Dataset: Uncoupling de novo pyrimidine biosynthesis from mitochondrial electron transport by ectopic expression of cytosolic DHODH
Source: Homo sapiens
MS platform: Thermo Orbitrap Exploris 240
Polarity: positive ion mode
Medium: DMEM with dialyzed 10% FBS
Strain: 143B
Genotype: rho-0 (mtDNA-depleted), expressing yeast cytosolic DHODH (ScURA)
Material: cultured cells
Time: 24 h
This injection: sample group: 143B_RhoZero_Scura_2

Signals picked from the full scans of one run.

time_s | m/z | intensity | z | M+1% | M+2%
784 | 213.095 | 8.8e4 | - | - | -
786 | 273.917 | 1.1e5 | - | - | -
787 | 392.915 | 1.3e5 | - | - | -
787 | 585.817 | 7.9e4 | - | - | -
787 | 411.918 | 7.4e4 | - | - | -
788 | 584.819 | 1.2e5 | - | - | -
789 | 704.863 | 3.6e5 | - | - | -
789 | 552.845 | 1.1e5 | - | - | -
790 | 550.869 | 1.7e5 | - | - | -
791 | 314.944 | 8.5e4 | - | - | -
792 | 393.920 | 9.5e4 | - | - | -
792 | 289.237 | 6.8e4 | - | - | -
792 | 296.971 | 6.4e4 | - | - | -
793 | 290.944 | 7.0e4 | - | - | -
794 | 376.893 | 8.9e4 | - | - | -
796 | 273.955 | 8.9e4 | - | - | -
798 | 409.853 | 1.1e5 | - | - | -
799 | 257.978 | 1.9e5 | - | - | -
800 | 528.899 | 1.1e6 | - | - | -
800 | 376.921 | 6.3e4 | - | - | -
801 | 240.144 | 9.9e4 | - | - | -
802 | 390.882 | 9.4e4 | - | - | -
804 | 880.827 | 8.9e4 | - | - | -
804 | 397.993 | 1.2e5 | - | - | -
804 | 212.212 | 8.6e4 | - | - | -
804 | 369.962 | 6.6e4 | - | - | -
805 | 552.858 | 1.3e5 | - | - | -
806 | 240.143 | 1.2e5 | - | - | -
807 | 285.200 | 1.1e5 | - | - | -
809 | 139.123 | 1.6e5 | - | - | -
809 | 354.940 | 1.4e5 | - | - | -
809 | 259.966 | 1.2e5 | - | - | -
809 | 212.089 | 8.9e4 | - | - | -
815 | 572.850 | 1.0e5 | - | - | -
815 | 222.029 | 1.0e5 | - | - | -
817 | 726.846 | 3.6e5 | - | - | -
818 | 178.975 | 1.0e5 | - | - | -
818 | 286.213 | 6.5e4 | - | - | -
819 | 235.966 | 2.2e5 | - | - | -
819 | 158.961 | 1.4e5 | - | - | -
820 | 414.863 | 9.3e4 | - | - | -
823 | 193.998 | 1.0e6 | - | - | -
823 | 212.099 | 1.9e5 | - | - | -
823 | 214.927 | 7.3e4 | - | - | -
825 | 550.881 | 1.2e6 | - | - | -
825 | 340.268 | 1.0e5 | - | - | -
826 | 280.994 | 2.1e5 | - | - | -
826 | 588.826 | 9.0e4 | - | - | -
827 | 606.801 | 7.5e4 | - | - | -
829 | 412.864 | 8.4e4 | - | - | -
832 | 212.089 | 9.3e4 | - | - | -
833 | 85.076 | 1.6e5 | - | - | -
833 | 103.087 | 1.3e5 | - | - | -
833 | 87.092 | 8.2e4 | - | - | -
833 | 339.264 | 4.6e5 | - | - | -
833 | 574.839 | 9.6e4 | - | - | -
833 | 212.089 | 8.6e4 | - | - | -
834 | 220.935 | 9.6e5 | - | - | -
838 | 213.095 | 9.8e4 | - | - | -
839 | 316.285 | 6.6e4 | - | - | -
841 | 396.887 | 1.4e5 | - | - | -
841 | 398.875 | 1.0e5 | - | - | -
842 | 199.169 | 8.7e4 | - | - | -
842 | 277.927 | 8.4e4 | - | - | -
843 | 748.829 | 2.9e5 | - | - | -
844 | 240.144 | 1.1e5 | - | - | -
844 | 412.873 | 8.4e4 | - | - | -
845 | 430.837 | 8.8e4 | - | - | -
846 | 302.976 | 8.6e4 | - | - | -
846 | 257.948 | 7.3e4 | - | - | -
847 | 212.102 | 7.5e4 | - | - | -
848 | 420.857 | 8.6e4 | - | - | -
848 | 610.809 | 6.2e4 | - | - | -
849 | 572.863 | 7.5e5 | - | - | -
849 | 434.855 | 6.2e4 | - | - | -
850 | 594.832 | 6.2e4 | - | - | -
852 | 770.810 | 1.9e5 | - | - | -
852 | 294.865 | 7.1e4 | - | - | -
852 | 438.855 | 6.1e4 | - | - | -
853 | 594.845 | 5.5e5 | - | - | -
853 | 792.792 | 1.5e5 | - | - | -
853 | 212.099 | 1.5e5 | - | - | -
853 | 258.891 | 6.4e4 | - | - | -
854 | 418.881 | 1.2e6 | 1 | 3 | 3
854 | 814.774 | 1.3e5 | - | - | -
854 | 280.914 | 8.9e4 | - | - | -
855 | 440.863 | 9.9e5 | - | - | -
855 | 616.827 | 4.6e5 | - | - | -
855 | 638.809 | 3.8e5 | - | - | -
855 | 660.791 | 3.0e5 | - | - | -
855 | 836.756 | 8.9e4 | - | - | -
855 | 202.925 | 7.9e4 | - | - | -
855 | 340.894 | 6.8e4 | - | - | -
855 | 858.737 | 6.7e4 | - | - | -
856 | 462.845 | 8.0e5 | - | - | -
856 | 484.827 | 3.3e5 | - | - | -
856 | 682.773 | 2.5e5 | - | - | -
856 | 766.755 | 9.8e4 | - | - | -
856 | 362.876 | 6.7e4 | - | - | -
856 | 322.890 | 6.1e4 | - | - | -
858 | 286.881 | 9.3e5 | - | - | -
858 | 348.881 | 3.1e5 | - | - | -
858 | 546.827 | 2.4e5 | - | - | -
858 | 568.809 | 1.8e5 | - | - | -
858 | 590.791 | 1.6e5 | - | - | -
858 | 630.810 | 1.1e5 | - | - | -
858 | 652.792 | 8.6e4 | - | - | -
858 | 506.809 | 7.0e4 | - | - | -
858 | 524.820 | 6.9e4 | - | - | -
858 | 714.792 | 6.4e4 | - | - | -
859 | 326.873 | 5.9e5 | - | - | -
859 | 392.845 | 3.4e5 | - | - | -
859 | 370.863 | 3.2e5 | - | - | -
859 | 538.828 | 2.5e5 | - | - | -
859 | 516.846 | 2.1e5 | - | - | -
859 | 304.892 | 1.7e5 | - | - | -
859 | 432.864 | 1.6e5 | - | - | -
859 | 476.828 | 1.5e5 | - | - | -
859 | 736.774 | 1.0e5 | - | - | -
859 | 494.838 | 8.0e4 | - | - | -
859 | 662.829 | 7.9e4 | - | - | -
859 | 768.793 | 7.8e4 | - | - | -
859 | 582.792 | 6.8e4 | - | - | -
859 | 696.756 | 6.8e4 | - | - | -
860 | 684.811 | 1.8e5 | - | - | -
860 | 560.810 | 1.8e5 | - | - | -
860 | 644.792 | 1.5e5 | - | - | -
860 | 622.810 | 1.4e5 | - | - | -
860 | 666.775 | 1.3e5 | - | - | -
860 | 706.793 | 1.2e5 | - | - | -
860 | 750.757 | 6.1e4 | - | - | -
861 | 790.775 | 1.1e5 | - | - | -
861 | 837.785 | 8.0e4 | - | - | -
861 | 711.811 | 7.7e4 | - | - | -
861 | 852.776 | 6.7e4 | - | - | -
862 | 753.803 | 7.2e4 | - | - | -
862 | 764.794 | 6.1e4 | - | - | -
864 | 261.121 | 1.2e5 | - | - | -
864 | 806.785 | 6.8e4 | - | - | -
865 | 256.059 | 9.0e4 | - | - | -
867 | 128.949 | 4.0e5 | - | - | -
867 | 340.867 | 9.7e4 | - | - | -
868 | 129.957 | 6.6e5 | - | - | -
868 | 147.169 | 2.7e5 | - | - | -
869 | 316.188 | 2.8e5 | - | - | -
869 | 158.165 | 1.5e5 | - | - | -
869 | 870.704 | 1.3e5 | - | - | -
870 | 128.950 | 5.4e5 | - | - | -
870 | 68.728 | 2.1e5 | - | - | -
870 | 578.847 | 1.5e5 | - | - | -
870 | 613.340 | 9.0e4 | - | - | -
870 | 616.815 | 8.7e4 | - | - | -
870 | 255.232 | 7.1e4 | - | - | -
871 | 217.104 | 3.0e5 | - | - | -
871 | 655.833 | 2.4e5 | - | - | -
871 | 855.767 | 1.4e5 | - | - | -
871 | 253.932 | 1.2e5 | - | - | -
871 | 635.322 | 7.9e4 | - | - | -
872 | 234.911 | 6.1e5 | - | - | -
872 | 696.821 | 5.3e5 | - | - | -
872 | 212.033 | 4.5e5 | - | - | -
872 | 718.803 | 3.6e5 | - | - | -
872 | 634.820 | 3.2e5 | 1 | 22 | -
872 | 742.758 | 3.1e5 | - | - | -
872 | 625.789 | 2.7e5 | - | - | -
872 | 340.868 | 2.2e5 | - | - | -
872 | 771.785 | 2.1e5 | - | - | -
872 | 261.131 | 2.0e5 | - | - | -
872 | 72.081 | 2.0e5 | - | - | -
872 | 611.869 | 1.2e5 | - | - | -
872 | 466.855 | 1.2e5 | - | - | -
872 | 102.974 | 1.2e5 | - | - | -
872 | 770.314 | 1.2e5 | - | - | -
872 | 823.296 | 1.2e5 | 2 | 149 | -
872 | 317.192 | 1.0e5 | - | - | -
872 | 644.842 | 8.7e4 | - | - | -
872 | 216.066 | 8.6e4 | - | - | -
872 | 73.197 | 6.2e4 | - | - | -
873 | 128.957 | 8.8e5 | - | - | -
873 | 720.776 | 8.1e5 | 1 | 12 | -
873 | 234.911 | 7.9e5 | - | - | -
873 | 234.925 | 6.0e5 | - | - | -
873 | 274.901 | 5.7e5 | - | - | -
873 | 780.803 | 4.7e5 | - | - | -
873 | 749.803 | 4.2e5 | - | - | -
873 | 168.943 | 3.9e5 | - | - | -
873 | 550.838 | 3.7e5 | - | - | -
873 | 274.900 | 3.6e5 | - | - | -
873 | 687.802 | 3.4e5 | - | - | -
873 | 791.794 | 3.1e5 | - | - | -
873 | 561.829 | 2.6e5 | - | - | -
873 | 168.950 | 2.5e5 | - | - | -
873 | 465.887 | 2.5e5 | - | - | -
873 | 801.816 | 2.4e5 | - | - | -
873 | 519.838 | 2.3e5 | - | - | -
873 | 826.740 | 2.2e5 | - | - | -
873 | 583.811 | 2.2e5 | - | - | -
873 | 442.901 | 1.9e5 | - | - | -
873 | 359.896 | 1.7e5 | - | - | -
873 | 201.073 | 1.5e5 | - | - | -
